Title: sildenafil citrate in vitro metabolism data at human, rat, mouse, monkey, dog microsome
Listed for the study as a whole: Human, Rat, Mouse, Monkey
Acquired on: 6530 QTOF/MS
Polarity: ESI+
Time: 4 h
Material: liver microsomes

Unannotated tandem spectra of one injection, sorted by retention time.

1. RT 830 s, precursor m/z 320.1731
	[100.046,59]
	[113.984,30]
	[114.949,25]
	[118.987,21]
	[119.042,14]
	[123.051,26]
	[131.084,49]
	[140.955,27]
	[143.854,25]
	[144.051,20]
	[159.896,32]
	[168.896,16]
	[199.931,14]
	[202.906,100]

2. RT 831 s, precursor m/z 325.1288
	[128.060,18]
	[140.951,32]
	[143.970,22]
	[147.900,20]
	[152.100,37]
	[152.983,27]
	[160.905,17]
	[163.038,32]
	[165.086,20]
	[180.919,22]
	[200.933,23]
	[202.907,100]
	[213.841,29]
	[220.915,33]

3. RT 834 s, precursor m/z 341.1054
	[123.024,24]
	[134.962,14]
	[136.930,35]
	[149.982,35]
	[172.930,21]
	[177.056,20]
	[184.896,28]
	[189.001,15]
	[202.912,100]
	[206.946,35]
	[220.924,26]
	[234.927,20]
	[255.099,18]
	[262.879,26]

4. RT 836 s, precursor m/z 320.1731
	[100.047,22]
	[101.047,68]
	[125.074,10]
	[130.943,19]
	[138.910,14]
	[144.908,11]
	[159.021,27]
	[176.958,49]
	[184.896,25]
	[188.911,16]
	[200.926,48]
	[202.910,100]
	[215.868,12]
	[220.910,21]

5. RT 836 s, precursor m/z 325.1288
	[106.945,29]
	[111.113,20]
	[114.977,42]
	[117.014,13]
	[117.974,15]
	[122.030,27]
	[123.042,24]
	[126.878,13]
	[152.099,32]
	[154.985,11]
	[175.145,18]
	[178.906,20]
	[179.882,35]
	[202.909,100]

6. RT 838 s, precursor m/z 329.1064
	[102.947,42]
	[119.084,37]
	[120.951,28]
	[128.873,41]
	[133.032,56]
	[137.043,39]
	[140.908,24]
	[149.095,65]
	[152.912,46]
	[165.984,25]
	[190.994,66]
	[207.031,41]
	[210.938,100]
	[242.882,49]

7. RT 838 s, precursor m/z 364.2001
	[115.089,70]
	[136.070,94]
	[142.941,69]
	[160.883,38]
	[171.114,49]
	[183.059,29]
	[184.887,35]
	[202.904,74]
	[214.848,36]
	[219.878,28]
	[254.834,38]
	[262.898,100]
	[264.863,41]
	[276.906,47]

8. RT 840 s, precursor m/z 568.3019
	[110.075,34]
	[188.154,94]
	[214.199,12]
	[269.987,49]
	[275.136,12]
	[364.035,56]
	[364.866,12]
	[368.199,30]
	[370.818,28]
	[382.312,46]
	[418.255,100]
	[420.207,33]
	[432.781,35]
	[454.953,18]

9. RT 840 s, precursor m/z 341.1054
	[107.018,14]
	[109.032,20]
	[121.062,56]
	[130.077,10]
	[152.142,12]
	[161.918,24]
	[169.883,13]
	[178.900,12]
	[178.956,18]
	[184.906,35]
	[192.973,15]
	[196.974,17]
	[202.911,100]
	[220.919,40]

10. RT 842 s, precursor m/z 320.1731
	[100.045,27]
	[118.039,19]
	[122.952,17]
	[146.972,17]
	[148.052,19]
	[176.879,26]
	[177.062,18]
	[178.908,21]
	[182.913,46]
	[202.911,100]
	[216.044,15]
	[216.924,33]
	[232.033,31]
	[232.872,22]

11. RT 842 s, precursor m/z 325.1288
	[119.056,12]
	[124.913,19]
	[128.957,10]
	[133.050,11]
	[136.934,10]
	[154.959,10]
	[160.891,13]
	[172.928,12]
	[176.883,13]
	[184.901,18]
	[194.876,9]
	[202.909,100]
	[203.091,12]
	[232.864,16]

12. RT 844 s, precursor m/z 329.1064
	[106.061,35]
	[111.959,81]
	[129.043,42]
	[132.053,46]
	[138.962,47]
	[141.914,40]
	[145.016,42]
	[146.915,44]
	[182.920,39]
	[189.067,75]
	[192.934,67]
	[210.922,35]
	[214.860,42]
	[242.887,100]

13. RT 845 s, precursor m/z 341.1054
	[105.069,23]
	[125.020,24]
	[134.890,24]
	[160.961,15]
	[166.915,45]
	[168.912,15]
	[176.916,15]
	[198.071,16]
	[202.911,100]
	[206.870,15]
	[220.913,51]
	[222.869,48]
	[256.831,19]
	[290.884,16]

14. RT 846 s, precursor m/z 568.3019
	[100.052,100]
	[102.051,20]
	[217.045,36]
	[357.222,30]
	[359.806,12]
	[373.770,20]
	[400.878,20]
	[404.841,20]
	[405.453,10]
	[412.015,51]
	[413.045,33]
	[421.142,48]
	[437.221,44]
	[462.948,20]

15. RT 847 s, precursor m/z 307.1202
	[103.053,13]
	[118.043,15]
	[133.064,33]
	[133.999,11]
	[146.038,27]
	[161.060,55]
	[174.032,25]
	[189.055,29]
	[202.028,56]
	[202.911,10]
	[203.030,10]
	[217.050,100]
	[218.051,14]
	[220.921,10]

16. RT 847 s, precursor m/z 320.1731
	[100.050,100]
	[105.074,39]
	[127.042,48]
	[131.055,43]
	[136.005,46]
	[160.912,57]
	[162.901,72]
	[168.898,48]
	[169.061,33]
	[177.880,43]
	[182.867,95]
	[196.960,42]
	[202.905,90]
	[302.857,37]

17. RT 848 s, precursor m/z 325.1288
	[122.942,74]
	[140.952,83]
	[156.860,64]
	[157.926,28]
	[159.024,50]
	[174.954,58]
	[176.889,29]
	[178.903,51]
	[184.901,61]
	[198.901,39]
	[201.017,91]
	[202.915,100]
	[220.932,40]
	[262.889,73]

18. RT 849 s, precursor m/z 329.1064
	[101.017,38]
	[125.062,100]
	[128.940,52]
	[138.962,42]
	[140.907,53]
	[148.907,65]
	[155.896,64]
	[182.967,47]
	[192.974,26]
	[198.942,41]
	[212.861,91]
	[214.866,35]
	[252.903,81]
	[324.837,49]

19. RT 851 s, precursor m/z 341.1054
	[149.129,12]
	[150.918,15]
	[160.045,23]
	[163.039,31]
	[172.952,10]
	[186.905,11]
	[189.056,10]
	[191.853,9]
	[192.872,13]
	[202.908,100]
	[204.902,12]
	[220.858,12]
	[230.885,14]
	[282.864,25]

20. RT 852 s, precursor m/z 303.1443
	[108.961,100]
	[110.962,16]
	[112.073,19]
	[116.974,33]
	[122.950,24]
	[126.951,44]
	[128.993,23]
	[132.958,45]
	[166.925,28]
	[178.928,28]
	[181.069,27]
	[184.866,31]
	[205.962,19]
	[216.039,35]

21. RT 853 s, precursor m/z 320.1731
	[100.045,100]
	[101.951,40]
	[115.052,36]
	[134.004,34]
	[140.965,37]
	[157.063,46]
	[157.917,35]
	[158.932,35]
	[184.902,37]
	[186.901,41]
	[198.928,46]
	[202.904,37]
	[220.915,88]
	[224.875,36]

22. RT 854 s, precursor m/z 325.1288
	[101.047,22]
	[120.957,24]
	[122.947,63]
	[123.059,28]
	[131.038,52]
	[132.048,32]
	[133.991,35]
	[138.918,45]
	[165.032,54]
	[184.890,37]
	[202.910,100]
	[220.922,19]
	[221.803,18]
	[244.878,38]

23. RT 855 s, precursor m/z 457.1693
	[121.071,10]
	[175.043,14]
	[211.154,18]
	[219.126,15]
	[241.089,14]
	[254.074,16]
	[269.108,10]
	[277.827,9]
	[283.117,100]
	[284.138,19]
	[312.158,33]
	[320.866,22]
	[322.856,9]
	[331.083,12]

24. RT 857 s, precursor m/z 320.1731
	[100.047,92]
	[102.995,91]
	[121.993,73]
	[123.121,59]
	[137.100,57]
	[149.029,42]
	[160.960,100]
	[161.065,70]
	[172.070,42]
	[186.918,37]
	[196.981,36]
	[198.928,96]
	[226.924,37]
	[238.901,39]

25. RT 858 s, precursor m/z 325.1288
	[106.041,41]
	[108.957,38]
	[110.068,40]
	[129.960,18]
	[148.077,15]
	[171.866,51]
	[182.909,28]
	[188.929,13]
	[194.871,20]
	[202.908,100]
	[204.879,16]
	[208.913,20]
	[220.921,49]
	[262.884,29]

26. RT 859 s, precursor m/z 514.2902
	[100.026,67]
	[100.042,47]
	[113.057,39]
	[164.082,76]
	[260.886,59]
	[277.894,60]
	[283.123,100]
	[288.121,29]
	[310.133,78]
	[312.164,23]
	[346.967,65]
	[374.774,25]
	[378.128,45]
	[396.799,31]

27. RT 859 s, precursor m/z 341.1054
	[101.940,31]
	[112.121,34]
	[114.992,23]
	[121.089,62]
	[127.085,31]
	[176.886,40]
	[196.964,19]
	[198.895,61]
	[200.921,55]
	[202.909,30]
	[206.907,72]
	[220.925,100]
	[228.922,33]
	[304.884,41]

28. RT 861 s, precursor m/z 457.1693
	[136.052,15]
	[147.017,14]
	[166.093,13]
	[191.101,10]
	[224.898,10]
	[239.116,11]
	[249.105,8]
	[267.091,11]
	[283.116,100]
	[284.132,12]
	[294.859,23]
	[304.841,10]
	[312.150,19]
	[313.176,27]

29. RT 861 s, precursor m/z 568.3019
	[100.041,22]
	[232.087,42]
	[237.097,100]
	[238.951,34]
	[296.730,26]
	[318.076,25]
	[331.118,76]
	[346.820,37]
	[363.902,20]
	[369.739,50]
	[370.825,86]
	[400.782,41]
	[412.830,22]
	[447.154,39]

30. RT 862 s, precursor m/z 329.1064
	[105.031,32]
	[109.016,37]
	[112.900,80]
	[115.870,51]
	[116.919,32]
	[138.973,26]
	[140.973,31]
	[144.917,36]
	[156.876,47]
	[184.912,39]
	[198.096,51]
	[201.168,39]
	[224.877,100]
	[278.925,47]

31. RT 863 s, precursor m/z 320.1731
	[100.051,100]
	[101.048,42]
	[103.049,29]
	[103.957,22]
	[113.930,22]
	[121.101,36]
	[125.062,62]
	[156.961,27]
	[182.905,47]
	[188.913,40]
	[200.917,28]
	[202.916,50]
	[203.864,24]
	[219.022,26]

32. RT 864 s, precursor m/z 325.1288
	[119.083,28]
	[123.087,17]
	[128.940,19]
	[138.021,20]
	[149.042,22]
	[162.921,20]
	[172.927,22]
	[194.878,20]
	[202.909,100]
	[220.927,19]
	[222.928,22]
	[228.863,23]
	[244.879,18]
	[262.893,21]

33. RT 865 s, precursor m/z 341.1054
	[100.966,24]
	[108.959,18]
	[121.891,18]
	[122.968,10]
	[127.021,12]
	[139.907,14]
	[161.085,45]
	[174.974,11]
	[182.908,8]
	[196.913,12]
	[202.914,100]
	[204.919,11]
	[206.891,11]
	[225.911,11]

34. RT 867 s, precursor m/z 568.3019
	[100.049,25]
	[113.058,100]
	[239.117,24]
	[244.919,19]
	[252.011,21]
	[298.861,22]
	[342.868,26]
	[354.796,74]
	[383.822,12]
	[406.911,15]
	[421.818,25]
	[444.818,39]
	[448.848,14]
	[516.213,12]

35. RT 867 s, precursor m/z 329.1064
	[104.991,100]
	[120.956,51]
	[139.906,76]
	[147.066,69]
	[151.905,59]
	[152.994,59]
	[163.028,72]
	[168.944,44]
	[178.943,45]
	[183.927,82]
	[185.078,36]
	[194.977,34]
	[210.880,46]
	[225.081,38]

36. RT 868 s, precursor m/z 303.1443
	[102.945,38]
	[103.945,40]
	[116.968,35]
	[127.959,27]
	[139.012,21]
	[139.931,33]
	[142.962,100]
	[156.951,19]
	[157.955,32]
	[180.048,26]
	[186.955,65]
	[254.996,75]
	[277.004,20]
	[292.854,39]

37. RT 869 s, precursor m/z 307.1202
	[103.056,18]
	[118.042,17]
	[133.066,23]
	[134.000,19]
	[134.072,13]
	[146.036,67]
	[161.059,56]
	[162.062,13]
	[174.037,25]
	[189.052,33]
	[202.026,80]
	[202.909,23]
	[217.051,100]
	[229.049,12]

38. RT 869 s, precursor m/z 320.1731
	[100.051,34]
	[106.001,32]
	[121.029,100]
	[130.952,24]
	[138.964,31]
	[140.909,32]
	[140.957,62]
	[156.912,42]
	[162.975,40]
	[174.972,37]
	[182.911,36]
	[183.077,25]
	[202.915,75]
	[235.105,21]

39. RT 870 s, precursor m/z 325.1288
	[120.907,16]
	[133.902,7]
	[152.831,10]
	[160.046,18]
	[160.935,7]
	[171.866,11]
	[178.951,17]
	[181.984,8]
	[184.908,10]
	[188.908,12]
	[190.916,15]
	[202.908,100]
	[220.917,46]
	[238.905,8]

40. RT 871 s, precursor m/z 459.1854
	[103.019,20]
	[183.067,28]
	[204.899,21]
	[210.996,20]
	[236.153,22]
	[241.103,19]
	[283.124,17]
	[284.125,56]
	[285.136,19]
	[301.808,18]
	[312.159,100]
	[331.090,36]
	[377.129,29]
	[378.145,25]

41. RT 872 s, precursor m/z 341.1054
	[116.984,30]
	[120.950,25]
	[125.877,25]
	[136.059,29]
	[148.919,17]
	[160.901,14]
	[162.962,21]
	[167.079,9]
	[176.919,33]
	[194.878,10]
	[202.910,100]
	[220.918,21]
	[223.880,11]
	[284.846,11]

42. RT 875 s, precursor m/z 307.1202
	[118.043,20]
	[119.050,7]
	[133.067,33]
	[146.038,34]
	[160.050,9]
	[161.062,60]
	[162.064,14]
	[174.029,21]
	[184.896,9]
	[188.914,7]
	[189.054,26]
	[202.028,41]
	[202.912,6]
	[217.051,100]

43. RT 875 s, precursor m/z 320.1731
	[100.048,100]
	[116.869,49]
	[120.965,16]
	[123.047,17]
	[125.064,24]
	[136.935,22]
	[143.915,22]
	[146.968,23]
	[158.891,17]
	[159.898,20]
	[163.071,35]
	[171.069,33]
	[196.963,27]
	[258.045,20]

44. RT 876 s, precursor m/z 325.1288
	[100.049,13]
	[104.934,23]
	[109.957,14]
	[120.953,36]
	[128.944,11]
	[168.082,14]
	[173.945,12]
	[174.826,21]
	[181.895,16]
	[192.881,17]
	[202.909,100]
	[220.924,18]
	[225.152,14]
	[262.880,31]

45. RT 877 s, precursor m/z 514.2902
	[100.047,34]
	[111.074,100]
	[131.082,73]
	[132.983,85]
	[152.051,48]
	[183.083,59]
	[199.053,43]
	[235.052,59]
	[246.870,67]
	[278.907,52]
	[292.841,41]
	[296.799,33]
	[329.102,57]
	[370.381,55]

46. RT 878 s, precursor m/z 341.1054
	[103.051,40]
	[117.010,9]
	[136.061,8]
	[153.044,7]
	[159.904,27]
	[163.077,21]
	[184.037,7]
	[184.897,11]
	[202.908,100]
	[204.909,9]
	[206.896,19]
	[210.840,24]
	[220.918,53]
	[264.885,9]

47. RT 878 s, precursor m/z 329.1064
	[109.050,42]
	[111.929,48]
	[138.967,52]
	[139.035,50]
	[141.910,80]
	[143.035,81]
	[145.946,91]
	[156.883,32]
	[157.873,49]
	[164.886,36]
	[208.914,54]
	[228.892,39]
	[229.873,100]
	[242.886,55]

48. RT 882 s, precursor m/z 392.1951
	[100.050,53]
	[113.951,73]
	[119.040,60]
	[136.065,100]
	[154.953,62]
	[157.058,50]
	[184.906,40]
	[214.862,62]
	[220.903,60]
	[228.982,47]
	[260.047,48]
	[274.067,46]
	[294.840,41]
	[304.879,42]

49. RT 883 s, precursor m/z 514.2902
	[100.051,100]
	[109.095,61]
	[140.066,39]
	[253.841,29]
	[269.944,34]
	[283.114,32]
	[287.061,22]
	[306.837,54]
	[311.145,26]
	[318.874,26]
	[350.831,68]
	[381.873,44]
	[432.780,34]
	[460.795,22]

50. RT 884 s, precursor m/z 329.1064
	[108.043,55]
	[109.049,57]
	[111.051,94]
	[128.945,100]
	[139.968,92]
	[140.912,46]
	[164.880,68]
	[180.924,69]
	[182.917,59]
	[185.061,97]
	[198.890,53]
	[198.941,43]
	[204.912,55]
	[242.887,62]

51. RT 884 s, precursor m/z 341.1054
	[112.104,12]
	[122.063,34]
	[134.968,11]
	[143.048,32]
	[144.994,12]
	[179.871,21]
	[182.913,17]
	[186.917,24]
	[196.964,18]
	[201.978,18]
	[202.911,100]
	[220.919,89]
	[222.909,16]
	[238.983,24]

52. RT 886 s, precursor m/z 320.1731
	[100.052,100]
	[112.046,54]
	[123.995,32]
	[124.030,56]
	[134.920,33]
	[140.958,33]
	[146.930,46]
	[156.963,97]
	[161.065,53]
	[169.945,42]
	[175.076,58]
	[198.888,40]
	[200.930,39]
	[202.922,45]

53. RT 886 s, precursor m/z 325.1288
	[116.969,20]
	[120.953,10]
	[160.960,26]
	[168.068,14]
	[172.925,21]
	[182.903,14]
	[187.946,18]
	[189.038,23]
	[189.883,17]
	[202.906,100]
	[204.030,15]
	[220.918,50]
	[232.863,17]
	[280.068,14]

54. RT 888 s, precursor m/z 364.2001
	[121.060,30]
	[158.927,65]
	[169.936,30]
	[170.910,22]
	[184.937,24]
	[186.931,30]
	[202.920,54]
	[230.898,43]
	[232.871,100]
	[246.885,32]
	[259.857,63]
	[260.893,16]
	[278.863,33]
	[280.882,24]

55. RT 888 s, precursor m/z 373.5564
	[108.050,20]
	[123.061,23]
	[136.062,100]
	[152.998,18]
	[163.920,17]
	[172.901,29]
	[201.907,22]
	[234.828,25]
	[239.951,31]
	[251.900,24]
	[260.882,14]
	[262.877,18]
	[284.125,17]
	[304.040,20]

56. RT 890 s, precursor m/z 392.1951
	[120.042,73]
	[136.058,100]
	[160.085,31]
	[184.895,49]
	[218.078,74]
	[219.880,20]
	[226.869,36]
	[243.995,23]
	[256.931,44]
	[274.834,31]
	[284.044,23]
	[285.920,66]
	[298.886,22]
	[330.205,32]

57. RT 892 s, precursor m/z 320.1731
	[100.047,100]
	[100.932,22]
	[123.082,14]
	[141.910,38]
	[144.941,20]
	[165.062,17]
	[172.955,17]
	[180.909,16]
	[185.885,33]
	[202.909,36]
	[218.011,16]
	[220.917,51]
	[229.915,31]
	[243.862,18]

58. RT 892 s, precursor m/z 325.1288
	[109.039,17]
	[116.973,15]
	[122.065,63]
	[127.877,23]
	[135.035,18]
	[137.096,17]
	[140.954,20]
	[152.905,13]
	[160.898,26]
	[175.883,13]
	[176.880,13]
	[190.981,14]
	[202.907,100]
	[262.889,31]

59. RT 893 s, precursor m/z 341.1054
	[112.900,22]
	[116.977,13]
	[126.978,13]
	[128.956,17]
	[138.965,11]
	[144.941,14]
	[178.894,19]
	[180.937,21]
	[184.890,18]
	[192.997,17]
	[194.898,11]
	[202.910,100]
	[220.921,35]
	[246.927,10]

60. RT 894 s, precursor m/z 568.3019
	[100.047,14]
	[101.048,19]
	[117.053,22]
	[120.081,14]
	[140.085,24]
	[176.853,100]
	[176.915,14]
	[177.008,16]
	[307.104,17]
	[316.059,16]
	[350.350,13]
	[370.823,18]
	[400.898,17]
	[438.028,19]
